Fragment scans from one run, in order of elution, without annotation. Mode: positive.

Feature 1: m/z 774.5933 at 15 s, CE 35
(774.591 1000)|(369.043 385)|(363.902 407)|(291.280 420)|(221.138 349)|(135.151 295)|(133.086 529)|(103.039 232)|(89.059 273)

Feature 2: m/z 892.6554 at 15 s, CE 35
(653.582 781)|(618.938 553)|(571.025 564)|(473.214 668)|(322.239 601)|(285.144 532)|(133.086 1000)

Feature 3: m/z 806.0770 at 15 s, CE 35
(767.530 629)|(709.558 721)|(446.771 622)|(431.139 612)|(368.422 665)|(333.831 647)|(314.377 581)|(180.795 480)|(138.842 439)|(133.086 1000)|(105.953 395)|(105.065 396)|(89.059 443)|(87.044 367)

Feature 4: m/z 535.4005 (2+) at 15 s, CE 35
(544.814 94)|(254.841 74)|(251.783 77)|(224.384 70)|(221.138 105)|(220.881 85)|(193.167 69)|(192.743 73)|(181.587 79)|(177.112 147)|(173.459 1000)|(161.484 62)|(145.265 56)|(143.440 60)|(137.114 58)|(133.086 449)|(123.619 52)|(122.164 59)|(114.260 48)|(108.279 49)

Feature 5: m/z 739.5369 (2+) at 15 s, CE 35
(1433.998 136)|(948.414 124)|(407.997 116)|(343.464 118)|(265.324 98)|(247.206 106)|(231.700 102)|(200.278 102)|(198.431 91)|(175.283 90)|(173.464 1000)|(173.455 389)|(170.333 94)|(153.994 81)|(133.672 64)|(133.086 96)|(131.124 76)|(131.078 83)|(130.346 83)

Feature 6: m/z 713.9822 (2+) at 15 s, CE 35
(1119.887 148)|(1101.744 164)|(870.421 169)|(784.140 196)|(510.479 155)|(437.277 159)|(377.930 175)|(297.298 148)|(267.967 141)|(248.093 123)|(212.848 127)|(206.756 118)|(173.462 1000)|(169.283 117)|(156.338 144)|(147.388 101)|(147.379 152)|(147.370 156)|(147.360 448)|(147.350 169)|(147.340 152)|(143.828 105)|(141.203 113)|(135.316 92)|(133.757 109)|(127.092 98)|(126.306 114)|(124.172 107)

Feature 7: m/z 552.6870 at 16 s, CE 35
(177.112 581)|(133.086 642)|(130.992 320)|(105.921 407)|(89.059 1000)

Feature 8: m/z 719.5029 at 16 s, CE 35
(475.093 494)|(472.782 399)|(452.708 441)|(133.087 671)|(89.060 1000)|(82.052 391)

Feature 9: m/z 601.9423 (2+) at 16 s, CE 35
(1140.945 145)|(704.750 97)|(579.395 89)|(450.094 105)|(443.249 89)|(417.258 165)|(380.448 85)|(333.029 76)|(279.524 78)|(255.417 81)|(241.635 78)|(223.700 79)|(215.021 72)|(202.198 85)|(185.334 79)|(177.112 120)|(175.095 77)|(173.461 1000)|(155.232 72)|(133.086 385)|(115.253 63)|(111.562 61)

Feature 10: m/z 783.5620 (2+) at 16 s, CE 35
(1522.056 159)|(662.698 117)|(637.161 113)|(615.420 115)|(562.915 103)|(451.782 99)|(374.491 101)|(361.915 122)|(340.409 86)|(331.834 83)|(237.984 82)|(234.225 94)|(203.291 92)|(189.167 74)|(173.464 1000)|(173.454 225)|(152.539 84)|(150.411 77)|(133.085 83)

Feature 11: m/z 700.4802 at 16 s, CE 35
(584.967 271)|(578.406 269)|(470.387 337)|(344.970 300)|(300.962 284)|(295.714 311)|(244.916 302)|(203.996 256)|(133.087 574)|(89.060 1000)|(87.044 351)

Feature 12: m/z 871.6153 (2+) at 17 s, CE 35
(907.619 110)|(802.879 121)|(603.593 102)|(492.347 97)|(235.453 82)|(233.530 104)|(226.463 89)|(220.675 88)|(197.859 77)|(185.582 82)|(173.467 425)|(173.457 1000)|(171.118 80)|(162.191 64)

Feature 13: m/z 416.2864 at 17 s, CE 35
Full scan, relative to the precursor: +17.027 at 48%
(392.543 60)|(363.851 65)|(339.470 54)|(173.461 1000)|(169.721 58)|(159.296 63)|(133.086 92)|(118.617 60)|(96.190 55)|(89.060 74)|(79.159 62)

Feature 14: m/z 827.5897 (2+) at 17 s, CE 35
(1610.113 148)|(1342.218 125)|(767.681 121)|(507.051 121)|(435.613 103)|(306.589 106)|(270.874 100)|(253.304 117)|(249.124 112)|(173.462 1000)|(158.161 81)|(157.103 93)|(151.883 93)|(147.312 94)|(142.733 84)

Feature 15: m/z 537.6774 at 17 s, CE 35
(505.396 368)|(435.912 383)|(422.907 372)|(361.211 407)|(360.712 392)|(253.318 368)|(237.815 367)|(133.086 436)|(90.896 364)|(89.060 1000)

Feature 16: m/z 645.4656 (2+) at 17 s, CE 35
(1078.593 129)|(924.509 122)|(873.958 130)|(647.448 170)|(437.763 144)|(311.734 113)|(304.371 101)|(297.318 103)|(263.674 101)|(173.463 1000)|(163.300 91)|(152.185 100)|(133.086 128)|(131.810 81)|(125.579 85)|(115.601 60)

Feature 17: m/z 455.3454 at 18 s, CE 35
(404.999 448)|(378.195 492)|(376.915 510)|(337.052 506)|(335.076 541)|(251.312 472)|(207.860 490)|(156.912 477)|(133.086 637)|(89.060 1000)|(66.060 468)

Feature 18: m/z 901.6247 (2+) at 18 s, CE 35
(1661.088 170)|(1259.822 132)|(1259.625 183)|(1039.328 151)|(982.426 184)|(684.364 150)|(623.752 145)|(461.499 165)|(437.475 142)|(297.519 130)|(285.195 140)|(254.027 147)|(193.642 135)|(173.460 1000)|(160.391 115)|(147.865 140)|(147.373 131)|(147.365 279)|(147.354 384)|(147.334 126)

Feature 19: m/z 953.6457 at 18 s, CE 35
(649.108 852)|(587.806 940)|(428.832 827)|(397.675 980)|(324.729 1000)|(151.874 765)|(151.867 514)|(144.962 601)|(133.086 595)

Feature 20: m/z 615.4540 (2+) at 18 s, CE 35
(1169.263 289)|(359.134 301)|(244.171 292)|(219.845 256)|(212.310 231)|(185.584 236)|(177.112 255)|(173.466 878)|(173.456 1000)|(171.779 249)|(169.760 211)|(162.990 253)|(160.994 208)|(150.048 201)|(147.388 272)|(147.378 386)|(147.368 369)|(147.359 894)|(147.349 313)|(147.339 271)|(147.320 203)|(133.086 541)|(116.004 170)|(115.423 195)

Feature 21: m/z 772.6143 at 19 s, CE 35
(728.015 706)|(241.214 706)|(238.163 576)|(221.138 504)|(212.225 538)|(133.086 1000)|(118.855 344)|(89.059 847)|(88.966 305)

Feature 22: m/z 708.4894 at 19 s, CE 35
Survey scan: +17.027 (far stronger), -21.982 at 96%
(708.499 854)|(663.459 695)|(607.394 333)|(551.332 328)|(499.066 122)|(495.270 683)|(439.207 1000)|(383.144 835)|(327.081 433)|(277.217 132)|(257.053 123)|(254.820 116)|(166.037 104)|(156.978 103)|(133.086 230)|(116.850 108)|(98.088 107)|(92.935 123)|(89.060 244)

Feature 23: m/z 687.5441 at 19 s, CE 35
(687.547 726)|(634.543 480)|(564.405 476)|(546.432 452)|(228.217 435)|(207.769 457)|(197.815 408)|(194.028 395)|(177.112 499)|(133.086 943)|(89.059 1000)

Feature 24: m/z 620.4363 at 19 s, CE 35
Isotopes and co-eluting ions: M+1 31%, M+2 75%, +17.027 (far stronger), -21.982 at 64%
(620.441 1000)|(603.410 463)|(496.555 155)|(394.815 195)|(277.216 574)|(233.189 260)|(227.004 159)|(221.091 150)|(201.905 171)|(133.086 594)|(89.060 507)|(86.066 155)

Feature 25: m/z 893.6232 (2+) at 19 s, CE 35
(1737.589 106)|(1570.984 116)|(1551.481 117)|(1284.600 111)|(885.695 132)|(774.635 110)|(506.803 100)|(452.053 109)|(351.322 101)|(329.508 98)|(288.030 96)|(263.313 100)|(257.928 101)|(240.672 86)|(233.893 98)|(219.124 96)|(173.461 1000)|(172.236 92)|(170.359 91)|(167.511 76)|(163.096 80)

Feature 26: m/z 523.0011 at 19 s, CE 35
(515.618 663)|(344.875 645)|(336.667 671)|(271.051 487)|(267.008 502)|(264.227 518)|(211.889 601)|(161.898 485)|(127.973 528)|(90.075 498)|(89.059 1000)|(80.020 606)

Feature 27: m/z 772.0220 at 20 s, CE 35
(657.386 705)|(618.704 650)|(562.286 625)|(378.261 854)|(365.296 590)|(292.721 690)|(205.858 561)|(192.921 579)|(181.933 591)|(178.223 620)|(177.112 557)|(133.085 1000)|(103.906 462)|(101.977 425)|(91.861 379)|(89.936 302)|(89.060 781)

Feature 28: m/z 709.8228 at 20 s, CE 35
(678.958 264)|(668.101 223)|(664.461 478)|(608.397 434)|(533.040 315)|(496.273 827)|(440.209 373)|(384.147 381)|(374.790 235)|(177.113 358)|(133.086 562)|(89.060 1000)

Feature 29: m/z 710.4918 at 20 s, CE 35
(399.382 371)|(336.756 314)|(133.087 868)|(113.060 344)|(89.089 315)|(89.060 1000)|(87.044 646)

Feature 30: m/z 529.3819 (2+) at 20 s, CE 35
(1021.104 142)|(410.132 123)|(396.744 116)|(326.706 114)|(306.322 126)|(226.985 123)|(225.914 124)|(221.995 108)|(207.558 112)|(203.341 100)|(192.351 120)|(182.281 103)|(177.469 98)|(173.465 1000)|(173.455 467)|(172.089 98)|(152.492 86)|(142.336 104)|(140.543 79)|(133.086 170)|(130.183 91)|(123.581 101)|(119.014 80)|(110.769 78)|(110.175 75)|(103.060 75)

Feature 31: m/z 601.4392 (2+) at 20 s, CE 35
(1051.832 127)|(1050.394 118)|(990.604 114)|(982.977 120)|(777.615 117)|(585.450 153)|(454.662 112)|(434.426 114)|(417.259 213)|(231.411 106)|(199.964 95)|(196.433 94)|(177.112 235)|(173.464 1000)|(173.455 330)|(164.920 89)|(153.317 94)|(136.077 79)|(135.749 85)|(134.089 140)|(133.086 577)|(130.454 101)|(129.089 85)|(126.487 79)|(125.535 75)|(118.161 72)|(117.529 77)|(115.473 64)|(110.673 68)

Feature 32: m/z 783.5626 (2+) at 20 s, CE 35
(1547.712 122)|(1289.257 115)|(776.044 122)|(532.668 109)|(386.185 104)|(380.609 133)|(377.265 98)|(336.388 100)|(317.785 106)|(206.096 103)|(184.073 225)|(173.464 1000)|(173.455 348)|(167.384 80)|(142.103 90)|(137.808 91)|(137.524 92)

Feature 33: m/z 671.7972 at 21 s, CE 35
(637.216 362)|(418.130 275)|(227.975 257)|(177.112 346)|(141.162 284)|(133.086 646)|(89.059 1000)

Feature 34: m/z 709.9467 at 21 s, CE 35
(665.465 109)|(664.462 1000)|(663.459 59)|(609.403 65)|(608.399 706)|(607.396 120)|(553.339 43)|(552.336 503)|(551.333 151)|(497.276 82)|(496.273 943)|(495.270 428)|(441.213 36)|(440.210 443)|(439.207 323)|(384.148 235)|(383.144 266)|(328.084 114)|(327.081 156)|(227.203 22)|(177.113 29)|(133.087 97)|(89.060 151)|(87.045 57)

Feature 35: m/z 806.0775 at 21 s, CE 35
(781.667 752)|(769.734 477)|(683.967 479)|(648.684 512)|(638.510 446)|(602.930 546)|(520.589 525)|(376.276 528)|(273.952 445)|(208.000 442)|(175.095 449)|(133.086 841)|(125.905 316)|(99.139 284)|(89.060 1000)

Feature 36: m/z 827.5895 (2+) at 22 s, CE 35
(1543.378 105)|(1405.223 117)|(1078.309 112)|(845.885 106)|(348.631 111)|(300.890 99)|(270.216 109)|(228.768 103)|(218.188 86)|(214.777 81)|(207.451 84)|(199.447 90)|(185.448 77)|(173.463 1000)|(173.452 184)|(171.219 83)|(156.192 72)|(145.911 80)|(138.671 75)

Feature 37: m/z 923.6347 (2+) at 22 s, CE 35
(1345.081 88)|(1097.824 90)|(370.322 75)|(370.286 79)|(312.345 86)|(271.887 77)|(209.227 77)|(206.205 84)|(193.995 72)|(181.132 75)|(173.464 1000)|(173.455 355)|(155.638 74)

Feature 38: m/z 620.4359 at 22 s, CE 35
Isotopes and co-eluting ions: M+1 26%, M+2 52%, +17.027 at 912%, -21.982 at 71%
(620.441 1000)|(603.409 283)|(526.247 108)|(525.333 84)|(473.681 79)|(388.011 90)|(321.241 122)|(277.216 262)|(274.214 86)|(177.112 184)|(165.091 95)|(133.086 280)|(91.054 77)|(89.059 240)|(88.115 74)|(77.000 85)

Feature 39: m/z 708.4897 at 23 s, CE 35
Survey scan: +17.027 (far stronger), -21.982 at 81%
(708.498 1000)|(691.468 226)|(663.459 904)|(607.396 550)|(596.223 184)|(551.332 300)|(495.269 905)|(452.317 197)|(439.207 676)|(437.666 192)|(383.143 285)|(327.078 189)|(233.192 190)|(209.882 199)|(189.180 193)|(181.200 178)|(133.087 317)|(112.864 180)|(89.060 318)

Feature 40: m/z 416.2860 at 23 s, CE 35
(356.299 513)|(338.836 555)|(260.746 581)|(250.953 451)|(207.780 531)|(164.989 456)|(96.054 488)|(89.060 1000)|(64.907 470)

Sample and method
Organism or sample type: Homo sapiens
MS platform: Obitrap ID-X Tribrid
Time: 2-10 days (fresh, pre-placement)
Decomposition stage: Fresh
Method: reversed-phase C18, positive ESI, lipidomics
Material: tibial bone
Clinical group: deceased body donor
Project: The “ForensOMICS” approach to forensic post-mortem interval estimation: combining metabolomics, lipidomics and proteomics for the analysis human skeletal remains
